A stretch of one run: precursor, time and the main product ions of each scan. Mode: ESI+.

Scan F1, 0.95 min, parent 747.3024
msms <- data.frame(m_z = c(132.1021, 208.0605, 238.0709, 244.1179, 261.1446, 339.1551, 340.1579, 351.1552, 369.1659, 387.1760),
  RelativeIntensity = c(9, 72, 21, 14, 11, 100, 12, 15, 23, 24))

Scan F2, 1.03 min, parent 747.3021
msms <- data.frame(m_z = c(132.1019, 208.0604, 238.0709, 244.1180, 261.1443, 339.1551, 340.1588, 351.1552, 369.1656, 387.1760),
  RelativeIntensity = c(11, 65, 21, 12, 14, 100, 11, 19, 20, 30))

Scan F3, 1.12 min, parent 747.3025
msms <- data.frame(m_z = c(132.1018, 208.0604, 238.0709, 244.1182, 261.1443, 339.1551, 340.1584, 351.1553, 369.1656, 387.1762),
  RelativeIntensity = c(10, 63, 18, 11, 12, 100, 10, 14, 23, 34))

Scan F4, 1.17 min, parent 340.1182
msms <- data.frame(m_z = c(136.0617, 186.0071, 204.0178, 271.0970, 272.0804, 299.0913, 300.0753, 317.1020, 318.1052, 340.1181),
  RelativeIntensity = c(9, 8, 8, 9, 6, 60, 16, 100, 6, 52))

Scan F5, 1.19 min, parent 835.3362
msms <- data.frame(m_z = c(132.1019, 243.1337, 261.1444, 315.0635, 333.0739, 356.0903, 444.1067, 446.1584, 557.1898, 575.2009),
  RelativeIntensity = c(32, 25, 100, 44, 30, 28, 37, 68, 19, 84))

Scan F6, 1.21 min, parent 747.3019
msms <- data.frame(m_z = c(110.0600, 208.0604, 238.0709, 244.1182, 261.1446, 339.1551, 351.1551, 369.1657, 387.1762, 405.1870),
  RelativeIntensity = c(14, 60, 22, 15, 17, 100, 23, 26, 56, 13))

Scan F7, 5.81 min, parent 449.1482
msms <- data.frame(m_z = c(111.0805, 113.0597, 115.0753, 123.0804, 260.9918, 337.0234, 393.0862, 394.0891, 409.1616, 449.1490),
  RelativeIntensity = c(7, 7, 8, 9, 8, 58, 100, 9, 17, 9))

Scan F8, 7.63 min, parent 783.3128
msms <- data.frame(m_z = c(339.2641, 399.0512, 400.0541, 401.0669, 427.0460, 445.0566, 446.0594, 783.3134),
  RelativeIntensity = c(3, 67, 8, 3, 14, 100, 13, 23))

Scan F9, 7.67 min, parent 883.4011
msms <- data.frame(m_z = c(123.0804, 399.0511, 400.0535, 427.0459, 445.0566, 446.0596, 883.4019),
  RelativeIntensity = c(4, 53, 5, 13, 100, 9, 43))

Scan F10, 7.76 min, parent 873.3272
msms <- data.frame(m_z = c(316.0138, 338.0219, 354.0298, 382.0479, 384.0277, 384.0643, 398.0432, 500.1970, 611.2652, 623.2533),
  RelativeIntensity = c(64, 70, 71, 100, 91, 93, 67, 63, 89, 60))

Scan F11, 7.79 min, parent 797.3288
msms <- data.frame(m_z = c(413.0668, 414.0697, 415.0824, 441.0617, 459.0723, 460.0752, 797.3293),
  RelativeIntensity = c(72, 7, 3, 12, 100, 12, 24))

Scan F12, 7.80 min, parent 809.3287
msms <- data.frame(m_z = c(399.0511, 400.0540, 401.0668, 427.0460, 445.0565, 446.0593, 809.3289),
  RelativeIntensity = c(70, 7, 4, 14, 100, 11, 22))

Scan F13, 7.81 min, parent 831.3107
msms <- data.frame(m_z = c(123.0416, 369.2516, 371.2670, 387.2620, 388.2659, 405.0379, 439.0446, 467.0387, 468.0425, 831.3113),
  RelativeIntensity = c(2, 2, 6, 16, 2, 3, 2, 35, 4, 100))

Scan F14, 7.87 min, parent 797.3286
msms <- data.frame(m_z = c(353.2802, 384.0645, 399.0513, 400.0543, 427.0464, 430.0691, 445.0568, 446.0596, 459.0729, 797.3292),
  RelativeIntensity = c(4, 4, 72, 7, 15, 6, 100, 11, 4, 25))

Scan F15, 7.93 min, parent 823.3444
msms <- data.frame(m_z = c(413.0669, 414.0698, 415.0824, 441.0617, 459.0724, 460.0753, 823.3449),
  RelativeIntensity = c(76, 8, 4, 14, 100, 11, 22))

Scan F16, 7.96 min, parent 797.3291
msms <- data.frame(m_z = c(399.0514, 400.0546, 401.0683, 427.0464, 428.0537, 445.0569, 446.0600, 459.0739, 537.4874, 797.3297),
  RelativeIntensity = c(76, 8, 4, 16, 3, 100, 11, 3, 7, 28))

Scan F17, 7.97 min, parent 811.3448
msms <- data.frame(m_z = c(413.0670, 414.0699, 415.0822, 441.0618, 459.0725, 460.0755, 811.3450),
  RelativeIntensity = c(70, 8, 3, 14, 100, 13, 24))

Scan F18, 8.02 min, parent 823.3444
msms <- data.frame(m_z = c(145.0971, 399.0512, 400.0544, 413.0667, 427.0458, 430.0691, 445.0566, 446.0594, 459.0723, 823.3444),
  RelativeIntensity = c(4, 62, 8, 15, 15, 4, 100, 12, 19, 26))

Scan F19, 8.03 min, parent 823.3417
msms <- data.frame(m_z = c(399.0512, 400.0546, 413.0670, 427.0459, 430.0691, 445.0568, 446.0599, 459.0724, 678.2723, 823.3452),
  RelativeIntensity = c(69, 6, 20, 12, 4, 100, 10, 22, 4, 30))

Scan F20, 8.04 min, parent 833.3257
msms <- data.frame(m_z = c(364.0121, 373.2825, 389.2774, 390.2808, 405.0376, 407.2875, 439.0437, 467.0387, 468.0416, 833.3270),
  RelativeIntensity = c(2, 6, 12, 2, 3, 2, 2, 35, 4, 100))

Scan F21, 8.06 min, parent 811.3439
msms <- data.frame(m_z = c(399.0512, 400.0542, 401.0668, 427.0461, 445.0567, 446.0594, 811.3448),
  RelativeIntensity = c(66, 7, 3, 14, 100, 12, 23))

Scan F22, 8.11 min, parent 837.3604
msms <- data.frame(m_z = c(413.0668, 414.0698, 415.0827, 441.0617, 445.0563, 459.0723, 460.0752, 837.3603),
  RelativeIntensity = c(74, 8, 4, 13, 4, 100, 13, 25))

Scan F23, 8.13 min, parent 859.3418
msms <- data.frame(m_z = c(123.0416, 181.0840, 364.0119, 399.2986, 401.2776, 415.2934, 467.0389, 468.0428, 481.0547, 859.3428),
  RelativeIntensity = c(4, 3, 2, 3, 4, 13, 23, 4, 10, 100))

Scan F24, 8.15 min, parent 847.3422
msms <- data.frame(m_z = c(364.0120, 373.2826, 380.0305, 389.2775, 419.0538, 437.0640, 453.0589, 481.0544, 482.0575, 847.3428),
  RelativeIntensity = c(2, 7, 2, 12, 3, 2, 2, 36, 5, 100))

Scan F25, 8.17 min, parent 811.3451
msms <- data.frame(m_z = c(367.2961, 399.0512, 400.0538, 401.0673, 427.0462, 445.0566, 446.0595, 811.3448),
  RelativeIntensity = c(4, 70, 6, 3, 11, 100, 10, 23))

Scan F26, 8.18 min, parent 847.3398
msms <- data.frame(m_z = c(123.0416, 283.0188, 373.2823, 389.2775, 391.2931, 419.0548, 453.0602, 481.0541, 482.0575, 847.3423),
  RelativeIntensity = c(2, 2, 5, 12, 2, 3, 2, 34, 4, 100))

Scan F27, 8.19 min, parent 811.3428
msms <- data.frame(m_z = c(145.0968, 399.0512, 400.0537, 401.0676, 427.0463, 445.0567, 446.0602, 811.3449),
  RelativeIntensity = c(3, 62, 6, 4, 15, 100, 13, 24))

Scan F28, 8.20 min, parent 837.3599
msms <- data.frame(m_z = c(399.0512, 400.0541, 401.0670, 427.0461, 445.0567, 446.0595, 837.3604),
  RelativeIntensity = c(67, 7, 4, 14, 100, 10, 22))

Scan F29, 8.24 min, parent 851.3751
msms <- data.frame(m_z = c(413.0668, 414.0700, 415.0824, 441.0616, 459.0723, 460.0751, 851.3759),
  RelativeIntensity = c(71, 8, 4, 13, 100, 12, 23))

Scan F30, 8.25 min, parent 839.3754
msms <- data.frame(m_z = c(427.0825, 428.0856, 429.0980, 445.0567, 446.0595, 455.0773, 459.0724, 473.0881, 474.0910, 839.3756),
  RelativeIntensity = c(73, 8, 4, 4, 4, 14, 3, 100, 14, 28))

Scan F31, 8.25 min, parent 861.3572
msms <- data.frame(m_z = c(123.0417, 137.0574, 195.0995, 283.0190, 373.2830, 389.2772, 433.0684, 495.0698, 496.0738, 861.3575),
  RelativeIntensity = c(4, 3, 3, 8, 6, 11, 2, 33, 6, 100))

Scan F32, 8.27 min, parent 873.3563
msms <- data.frame(m_z = c(380.0299, 397.2826, 399.2982, 415.2931, 416.2968, 419.0538, 453.0593, 481.0544, 482.0577, 873.3581),
  RelativeIntensity = c(2, 2, 6, 14, 2, 3, 2, 32, 4, 100))

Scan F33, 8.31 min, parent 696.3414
msms <- data.frame(m_z = c(393.0862, 469.1185, 525.1801, 526.1844, 581.2431, 582.2466, 637.3057, 638.3081),
  RelativeIntensity = c(3, 3, 32, 3, 100, 18, 31, 7))

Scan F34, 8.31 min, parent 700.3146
msms <- data.frame(m_z = c(659.2873, 660.2906, 700.3139),
  RelativeIntensity = c(100, 27, 17))

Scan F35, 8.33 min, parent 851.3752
msms <- data.frame(m_z = c(399.0511, 400.0541, 413.0667, 427.0457, 441.0612, 445.0566, 446.0593, 459.0723, 460.0749, 851.3759),
  RelativeIntensity = c(70, 8, 43, 16, 6, 100, 12, 58, 7, 36))

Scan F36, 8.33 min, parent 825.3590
msms <- data.frame(m_z = c(399.0512, 400.0541, 413.0669, 427.0464, 441.0612, 445.0566, 446.0592, 459.0723, 565.5176, 825.3602),
  RelativeIntensity = c(74, 9, 54, 15, 14, 100, 8, 67, 8, 56))

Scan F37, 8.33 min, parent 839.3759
msms <- data.frame(m_z = c(399.0511, 413.0669, 414.0697, 427.0461, 441.0617, 445.0567, 446.0597, 459.0723, 460.0753, 839.3759),
  RelativeIntensity = c(24, 68, 7, 6, 13, 40, 7, 100, 12, 31))

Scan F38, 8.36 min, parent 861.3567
msms <- data.frame(m_z = c(364.0121, 380.0300, 399.2978, 401.3138, 405.0373, 417.3087, 439.0436, 467.0387, 468.0411, 861.3580),
  RelativeIntensity = c(2, 2, 2, 6, 3, 13, 2, 32, 4, 100))

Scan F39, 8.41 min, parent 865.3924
msms <- data.frame(m_z = c(399.0513, 400.0542, 413.0668, 427.0467, 441.0617, 445.0568, 446.0597, 459.0720, 460.0755, 865.3920),
  RelativeIntensity = c(66, 7, 25, 13, 6, 100, 11, 34, 4, 33))

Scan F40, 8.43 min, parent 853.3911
msms <- data.frame(m_z = c(413.0667, 414.0697, 415.0822, 441.0616, 459.0722, 460.0751, 853.3915),
  RelativeIntensity = c(67, 7, 3, 14, 100, 12, 25))

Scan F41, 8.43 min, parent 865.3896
msms <- data.frame(m_z = c(399.0513, 400.0543, 401.0671, 413.0670, 427.0458, 445.0567, 446.0595, 459.0724, 865.3911),
  RelativeIntensity = c(70, 7, 3, 7, 12, 100, 9, 11, 27))

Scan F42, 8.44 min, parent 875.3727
msms <- data.frame(m_z = c(380.0305, 399.2983, 401.3141, 417.3088, 419.0536, 437.0645, 453.0593, 481.0545, 482.0574, 875.3738),
  RelativeIntensity = c(2, 2, 5, 13, 2, 2, 2, 34, 4, 100))

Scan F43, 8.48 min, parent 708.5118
msms <- data.frame(m_z = c(163.0753, 495.2659, 496.2699, 551.3285, 552.3313, 552.5053, 566.5228, 607.3911, 608.3946, 663.4527),
  RelativeIntensity = c(12, 65, 9, 100, 20, 6, 6, 70, 16, 13))

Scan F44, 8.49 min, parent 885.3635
msms <- data.frame(m_z = c(395.3275, 445.0387, 446.0417, 447.0550, 473.0340, 491.0445, 492.0475, 885.3630),
  RelativeIntensity = c(3, 77, 9, 3, 10, 100, 11, 21))

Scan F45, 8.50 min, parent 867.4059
msms <- data.frame(m_z = c(395.3267, 427.0825, 428.0856, 455.0773, 473.0880, 474.0907, 867.4070),
  RelativeIntensity = c(3, 69, 10, 12, 100, 10, 28))

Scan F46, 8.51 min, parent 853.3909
msms <- data.frame(m_z = c(399.0514, 400.0549, 413.0667, 427.0461, 441.0609, 445.0567, 446.0595, 459.0725, 460.0771, 853.3917),
  RelativeIntensity = c(61, 5, 47, 12, 7, 100, 8, 67, 8, 45))

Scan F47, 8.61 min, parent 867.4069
msms <- data.frame(m_z = c(399.0511, 400.0540, 427.0463, 445.0565, 446.0592, 867.4071),
  RelativeIntensity = c(65, 6, 16, 100, 11, 28))

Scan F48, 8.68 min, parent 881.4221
msms <- data.frame(m_z = c(413.0669, 414.0696, 415.0819, 441.0615, 459.0723, 460.0754, 881.4232),
  RelativeIntensity = c(68, 6, 3, 13, 100, 11, 29))

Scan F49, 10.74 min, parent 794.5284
msms <- data.frame(m_z = c(181.9953, 317.2063, 443.2528, 465.2356, 522.2939, 737.4704, 738.4729, 794.5283),
  RelativeIntensity = c(100, 10, 3, 9, 5, 20, 6, 72))

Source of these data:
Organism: Streptomyces sp.
Instrument: Q Exactive
Sample: material: culture extract; extract: methanol; time: 14 days; method: C18 reversed phase, positive mode DDA, Q Exactive; medium: ISP-2 agar
Dataset: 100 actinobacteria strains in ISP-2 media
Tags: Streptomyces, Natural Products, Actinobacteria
